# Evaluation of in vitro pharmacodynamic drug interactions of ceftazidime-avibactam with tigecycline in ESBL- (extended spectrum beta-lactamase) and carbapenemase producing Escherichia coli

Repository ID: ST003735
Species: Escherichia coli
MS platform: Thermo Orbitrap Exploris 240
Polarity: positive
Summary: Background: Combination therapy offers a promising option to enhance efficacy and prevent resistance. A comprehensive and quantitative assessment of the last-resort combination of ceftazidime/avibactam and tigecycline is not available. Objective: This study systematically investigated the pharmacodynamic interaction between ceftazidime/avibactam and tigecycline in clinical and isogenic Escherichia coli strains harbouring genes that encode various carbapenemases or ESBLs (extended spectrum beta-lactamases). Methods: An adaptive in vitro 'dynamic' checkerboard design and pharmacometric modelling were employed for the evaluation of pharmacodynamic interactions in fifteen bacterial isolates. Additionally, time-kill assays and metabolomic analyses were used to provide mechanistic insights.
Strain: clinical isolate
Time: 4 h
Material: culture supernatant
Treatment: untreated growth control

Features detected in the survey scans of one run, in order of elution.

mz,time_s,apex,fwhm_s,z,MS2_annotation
122.081,4,9.6e6,6,-,
122.081,6,9.7e6,6,-,
116.070,7,1.6e7,4,-,
116.070,12,1.7e7,12,-,
122.081,13,9.8e6,9,-,
116.070,22,1.7e7,3,-,
116.070,23,1.6e7,13,-,
116.070,31,1.5e7,5,1,
122.081,31,9.4e6,6,-,
116.070,38,1.6e7,5,-,
623.452,42,8.6e6,6,2,
601.439,42,7.5e6,6,2,
557.413,42,7.4e6,6,2,
667.478,42,7.4e6,6,2,
406.243,43,1.1e7,6,1,
645.465,43,7.8e6,6,2,
579.426,43,7.4e6,6,2,
663.453,44,1.5e7,9,1,
326.378,46,1.3e7,6,1,C22H48N+
296.258,48,7.9e6,6,1,
304.300,49,6.9e6,6,1,C21H38N [M]+
271.202,50,1.1e7,3,-,C14H27N2O3+
439.291,51,9.3e7,4,1,C22H39N4O5+
441.307,51,6.8e7,4,1,
274.274,51,2.6e7,4,1,
211.144,51,2.2e7,5,1,
514.323,51,1.3e7,4,-,C24H44N5O7+
413.276,51,1.1e7,4,-,C20H37N4O5+
427.291,51,8.7e6,4,-,C21H39N4O5+
491.286,51,7.5e6,4,-,C25H39N4O6+
343.295,51,7.5e6,3,-,C19H39N2O3+
342.202,52,3.4e7,11,1,C16H28N3O5+
356.218,52,1.2e7,5,1,C17H30N3O5+
246.243,52,1.0e7,4,-,C14H32NO2+
197.128,52,9.2e6,11,-,
218.211,52,8.9e6,7,-,
245.128,52,8.3e6,7,-,
100.076,53,9.4e6,3,-,
195.113,56,8.2e6,17,-,C10H15N2O2+
344.254,60,9.0e7,6,1,
342.238,60,8.3e7,6,1,
685.485,60,1.6e7,5,1,
687.501,60,1.1e7,5,1,
413.275,60,8.2e6,6,1,C20H37N4O5+
245.186,61,1.4e8,10,1,C12H25N2O3+
328.223,61,6.8e7,9,1,
100.076,61,3.5e7,4,-,
671.469,61,1.2e7,5,1,
279.170,62,1.8e7,8,1,
316.223,63,1.7e7,18,1,
116.070,64,1.5e7,19,-,
100.076,65,3.9e7,12,-,
116.070,71,1.7e7,9,-,
122.081,71,1.1e7,14,-,
100.076,74,2.7e7,5,-,
122.081,75,1.1e7,4,-,
116.070,76,1.7e7,9,-,
122.081,83,1.1e7,42,-,
116.070,85,1.5e7,13,-,
251.150,91,6.3e7,22,1,
241.154,91,1.6e7,5,1,C12H21N2O3+
332.331,91,7.1e6,32,1,C23H42N [M]+
271.201,92,4.0e7,5,1,C14H27N2O3+
158.117,92,1.3e7,5,1,C8H16NO2+
100.076,92,5.4e7,8,-,
257.186,92,4.6e7,4,1,C13H25N2O3+
305.186,93,1.9e7,4,1,
291.170,93,1.6e7,5,1,C16H23N2O3+
227.139,93,1.6e7,5,1,C11H19N2O3+
289.158,93,9.4e6,4,1,C13H25N2O3S+
274.274,94,4.5e7,4,1,
275.142,94,7.4e6,4,1,C12H23N2O3S+
354.238,94,7.2e6,6,1,C18H32N3O4+
151.123,95,8.2e6,4,-,C9H15N2+
246.242,96,1.8e7,5,1,C14H32NO2+
359.181,98,9.3e6,5,1,C16H27N2O7+
255.170,101,3.3e7,3,1,C13H23N2O3+
321.181,101,3.3e7,3,1,C17H25N2O4+
218.211,101,2.5e7,3,-,
259.165,101,1.7e7,3,-,C12H23N2O4+
307.165,101,1.5e7,3,-,C16H23N2O4+
355.165,101,7.6e6,3,-,
215.139,101,7.5e6,6,-,C10H19N2O3+
342.202,102,1.7e8,4,1,C16H28N3O5+
356.218,102,2.8e7,4,1,C17H30N3O5+
376.186,102,2.0e7,4,1,
118.086,102,1.6e7,4,1,
374.174,102,1.4e7,5,-,C16H28N3O5S+
277.118,102,1.3e7,4,-,
392.254,102,1.3e7,3,1,
155.081,102,1.3e7,4,-,C7H11N2O2+
586.380,102,1.2e7,5,1,
132.102,102,1.2e7,13,-,C6H14NO2+
195.091,102,1.1e7,5,1,
261.123,102,9.4e6,4,1,C14H17N2O3+
489.307,102,9.3e6,4,1,C26H41N4O5+
439.255,102,8.4e6,4,-,C21H35N4O6+
360.191,102,7.0e6,4,-,
166.086,102,6.7e6,13,1,C9H12NO2+
245.095,103,1.3e7,4,1,
